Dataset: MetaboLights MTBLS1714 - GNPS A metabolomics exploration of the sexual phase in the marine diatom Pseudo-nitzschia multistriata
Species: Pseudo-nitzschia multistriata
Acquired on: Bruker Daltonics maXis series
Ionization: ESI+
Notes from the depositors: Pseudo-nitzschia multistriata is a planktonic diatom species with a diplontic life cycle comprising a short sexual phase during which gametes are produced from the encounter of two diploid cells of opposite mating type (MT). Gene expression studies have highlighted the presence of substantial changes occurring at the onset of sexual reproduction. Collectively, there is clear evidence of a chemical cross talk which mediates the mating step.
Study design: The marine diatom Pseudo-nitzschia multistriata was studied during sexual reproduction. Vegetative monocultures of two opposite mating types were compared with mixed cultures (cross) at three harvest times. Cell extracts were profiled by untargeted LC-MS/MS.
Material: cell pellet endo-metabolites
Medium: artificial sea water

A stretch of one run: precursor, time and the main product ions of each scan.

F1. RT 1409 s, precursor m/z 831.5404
strong (>30%): 831.5408
medium (5-30%): 90.9765 417.2073 431.1855 433.2375 434.2418 445.2020 446.2101 447.2151 459.2166 460.2250 461.2328 473.2316 533.2523

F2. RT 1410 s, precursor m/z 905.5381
strong (>30%): 627.2359 628.2391 629.2348
medium (5-30%): 90.9765 226.9515 362.9252 430.9139 458.2090 459.2172 460.2230 479.1635 480.1678 481.1632 493.1787 494.1844 495.1910 496.1835 507.1931 539.1824 567.2158 568.2187 569.2144 626.2287 630.2375 905.5332
weak (<5%): 158.9636 465.1484 467.1973 503.2425 625.2648 841.6263 903.5623

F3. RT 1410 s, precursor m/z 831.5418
strong (>30%): 831.5413
medium (5-30%): 431.1869 432.1925 433.2390 445.2017 446.2075 447.2170 459.2178 460.2258 461.2323 473.2330 505.2234
weak (<5%): 226.9514 419.2227 445.2363 448.2205 462.2355 533.2545

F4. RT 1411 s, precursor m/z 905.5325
strong (>30%): 627.2364 628.2396 629.2345
medium (5-30%): 90.9766 158.9644 226.9521 362.9262 430.9129 459.2168 460.2231 479.1621 480.1659 481.1746 493.1781 494.1852 495.1878 496.1824 539.1836 567.2148 569.2151 626.2283 630.2381 905.5327
weak (<5%): 431.2214 458.2078 465.1458 467.1969 497.1917 507.1921 568.2175 625.2613

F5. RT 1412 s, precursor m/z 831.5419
strong (>30%): 831.5401
medium (5-30%): 431.1857 433.2382 434.2443 445.2021 446.2070 447.2152 459.2175 460.2249 461.2321 462.2365 505.2218 533.2537
weak (<5%): 417.2065 419.2218 432.1902 433.1992 445.2368 446.2450 448.2216 473.2325 474.2397 771.5212

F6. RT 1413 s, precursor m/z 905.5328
strong (>30%): 627.2361 628.2388 629.2347
medium (5-30%): 90.9770 226.9520 362.9251 430.9142 459.2157 460.2243 479.1620 480.1673 481.1628 493.1787 494.1846 495.1897 496.1867 507.1922 539.1823 567.2142 568.2177 569.2159 626.2274 630.2369 841.6307 903.5604 905.5333
weak (<5%): 158.9638 431.2184 443.1867 458.2093 465.1488 467.1964 497.1900 498.9018 503.2443 625.2657

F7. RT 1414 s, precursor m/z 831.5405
strong (>30%): 831.5410
medium (5-30%): 431.1855 432.1911 433.2375 445.2021 445.2371 446.2100 447.2171 459.2169 460.2241 461.2319 462.2371 473.2322 505.2224 533.2535
weak (<5%): 417.2068 418.2141 419.2242 431.2220 432.2298 433.1986 434.2429 448.2194

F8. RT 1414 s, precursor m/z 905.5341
strong (>30%): 627.2359 628.2394 629.2350
medium (5-30%): 90.9764 226.9512 362.9255 430.9146 459.2177 460.2224 467.1989 479.1613 480.1684 481.1602 493.1785 494.1858 495.1904 496.1920 507.1939 567.2161 568.2178 569.2113 626.2274 630.2371 841.6298 905.5323
weak (<5%): 158.9655 415.1878 461.2280 465.1478 497.1908 539.1851 903.5607

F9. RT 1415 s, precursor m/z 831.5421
strong (>30%): 831.5413
medium (5-30%): 431.1868 432.1923 433.2384 445.2027 446.2077 447.2162 459.2158 460.2246 461.2321 505.2230 533.2543
weak (<5%): 405.2041 417.2062 418.2122 419.2210 432.2277 433.1993 434.2441 445.2377 446.2425 462.2367 473.2336 474.2401 506.2265 534.2570

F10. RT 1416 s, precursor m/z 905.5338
strong (>30%): 627.2363 628.2397 629.2354
medium (5-30%): 90.9764 226.9513 362.9254 430.9142 459.2167 460.2239 465.1483 479.1622 480.1682 481.1771 493.1785 494.1859 495.1903 496.1866 497.1903 539.1856 567.2146 568.2187 569.2129 626.2283 630.2380 841.6299 905.5349
weak (<5%): 158.9649 431.2213 443.1856 445.2014 458.2096 467.1994 468.2042 507.1928 903.5618

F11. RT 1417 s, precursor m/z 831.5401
strong (>30%): 831.5404
medium (5-30%): 417.2072 431.1874 432.1923 432.2292 433.2385 434.2428 445.2015 446.2073 447.2165 459.2175 460.2236 461.2321 473.2319 505.2221 533.2545
weak (<5%): 403.1915 418.2121 419.2239 431.2231 433.1983 446.2443 448.2195 462.2340 474.2388 506.2268

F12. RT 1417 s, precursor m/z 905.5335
strong (>30%): 627.2361 628.2391 629.2338
medium (5-30%): 90.9765 362.9261 430.9142 458.2091 459.2169 460.2223 467.1996 479.1632 480.1694 481.1729 493.1779 494.1855 495.1917 496.1871 539.1846 567.2150 568.2192 569.2127 626.2278 630.2370 841.6271 905.5335
weak (<5%): 158.9649 226.9522 431.2223 443.1866 465.1461 482.1747 497.1905 507.1925 541.1823 625.2629 903.5629

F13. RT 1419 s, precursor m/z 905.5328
strong (>30%): 627.2357 628.2394 629.2357
medium (5-30%): 90.9769 362.9258 430.9151 459.2170 460.2229 479.1638 480.1671 481.1747 493.1790 494.1860 495.1913 496.1848 507.1960 539.1842 567.2151 569.2148 626.2281 630.2373 841.6293 905.5338
weak (<5%): 226.9513 431.2231 443.1872 445.2016 461.2283 465.1487 467.1995 497.1887 503.2440 541.1814 568.2213 625.2629 903.5628

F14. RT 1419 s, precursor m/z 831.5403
strong (>30%): 831.5401
medium (5-30%): 431.1854 433.2372 434.2435 445.2013 446.2084 447.2157 459.2172 460.2245 461.2314 462.2343 533.2542
weak (<5%): 417.2070 419.2216 431.2203 432.1920 432.2296 445.2380 473.2335 474.2391 505.2231 771.5175

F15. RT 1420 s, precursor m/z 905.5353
strong (>30%): 627.2358 628.2381 629.2335
medium (5-30%): 90.9765 362.9260 430.9149 459.2156 460.2219 467.1985 479.1614 480.1674 481.1683 493.1773 494.1847 495.1868 496.1852 507.1937 539.1838 567.2137 568.2182 569.2129 626.2266 630.2369 841.6285 903.5595 905.5320
weak (<5%): 431.2208 443.1849 444.1912 445.1982 445.2350 458.2095 482.1738 497.1911 503.2418 625.2641

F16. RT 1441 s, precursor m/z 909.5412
strong (>30%): 631.2515 909.5490
medium (5-30%): 226.9518 632.2543 633.2570
weak (<5%): 90.9767 362.9278 430.9125 499.2101 581.2128 629.2344

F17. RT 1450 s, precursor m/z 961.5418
strong (>30%): 510.2021 539.2407 893.5538 894.5564
medium (5-30%): 511.2036 524.2166 538.2333 540.2457 561.2227 605.2129 615.2568 616.2603 619.2272 895.5601 915.5347 916.5408 917.5424

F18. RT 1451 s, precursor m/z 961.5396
strong (>30%): 510.2014 539.2403 893.5530 894.5574 915.5343
medium (5-30%): 511.2042 524.2173 525.2200 538.2315 540.2434 561.2222 615.2556 616.2596 895.5613 916.5388 917.5396
weak (<5%): 605.2145 619.2301

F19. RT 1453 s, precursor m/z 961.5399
strong (>30%): 510.2006 539.2407 893.5526 894.5565
medium (5-30%): 511.2047 523.2077 524.2164 525.2202 538.2334 540.2435 541.2492 561.2213 605.2127 615.2565 616.2588 619.2273 895.5596 915.5352 916.5390 917.5403
weak (<5%): 509.1928 512.2100

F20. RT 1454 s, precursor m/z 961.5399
strong (>30%): 510.2018 539.2402 893.5532 894.5561 915.5348
medium (5-30%): 511.2049 524.2158 525.2203 540.2438 561.2220 605.2115 615.2557 616.2578 619.2274 895.5593 916.5358 917.5394

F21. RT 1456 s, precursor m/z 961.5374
strong (>30%): 510.2014 539.2401 893.5527 894.5560
medium (5-30%): 511.2055 524.2183 525.2206 538.2335 540.2427 541.2449 561.2227 605.2135 615.2553 616.2592 619.2284 895.5602 915.5342 916.5386 917.5418
weak (<5%): 887.5608

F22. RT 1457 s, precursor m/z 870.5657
strong (>30%): 431.1852 433.2371 445.2008 446.2074 447.2155 459.2165 460.2234 461.2306 505.2216 533.2534 593.2744
medium (5-30%): 403.1902 417.2058 418.2122 419.2206 431.2216 432.1910 432.2288 433.1994 434.2424 444.1928 445.2371 448.2203 462.2347 473.2319 474.2376 477.2264 487.2477 491.2425 506.2249 519.2368 520.2430 534.2565 592.2669 594.2776 870.5638

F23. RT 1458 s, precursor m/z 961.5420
strong (>30%): 510.2011 539.2408 893.5538 894.5568
medium (5-30%): 511.2040 524.2185 540.2446 560.2158 561.2211 615.2578 616.2603 619.2286 895.5593 915.5357 916.5388
weak (<5%): 525.2193 605.2119

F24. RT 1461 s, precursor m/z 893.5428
strong (>30%): 539.2405 540.2437 615.2565 893.5531
medium (5-30%): 510.2012 511.2047 524.2166 541.2470 616.2595
weak (<5%): 495.1778 496.1801 509.1938 512.2103 523.2105 525.2204 538.2323 542.2272 583.2300 584.2318 614.2473 617.2617

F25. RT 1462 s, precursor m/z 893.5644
strong (>30%): 539.2413 540.2446 615.2570 893.5543
medium (5-30%): 510.2016 511.2045 524.2169 541.2476 616.2603
weak (<5%): 495.1779 496.1833 509.1934 512.2090 523.2097 525.2206 538.2327 583.2307 584.2355 614.2495 617.2641

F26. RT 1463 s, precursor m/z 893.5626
strong (>30%): 539.2406 540.2438 615.2563 893.5533
medium (5-30%): 510.2014 511.2043 524.2171 541.2471 614.2484 616.2595
weak (<5%): 495.1785 496.1794 509.1939 512.2095 523.2094 525.2194 537.2235 538.2319 542.2272 583.2306 584.2348 617.2623

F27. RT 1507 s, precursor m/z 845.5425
strong (>30%): 845.5547
medium (5-30%): 417.2074 431.1851 432.1916 433.2379 434.2410 445.2018 446.2074 447.2156 459.2166 460.2240 461.2312 462.2370 505.2226 533.2526
weak (<5%): 403.1910 417.1698 418.2115 419.2214 420.2258 431.2216 432.2280 433.2009 435.2492 445.2375 446.2422 448.2186 459.2528 463.2083 473.2316 474.2390 477.2267 505.2565 506.2248 519.2371 534.2598

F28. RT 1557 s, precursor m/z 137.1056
strong (>30%): 120.0808 121.0882 137.1079
medium (5-30%): 77.0384 79.0546 122.0839

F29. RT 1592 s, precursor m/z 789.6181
strong (>30%): 789.6185

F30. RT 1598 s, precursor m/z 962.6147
strong (>30%): 684.3165 962.6134
medium (5-30%): 431.1860 434.2449 444.2311 445.2019 446.2070 457.2379 459.2162 460.2250 461.2325 485.2306 487.2091 487.2457 505.2215 515.2426 531.2380 536.2431 537.2503 551.2634 591.2585 592.2624 683.3069 685.3196
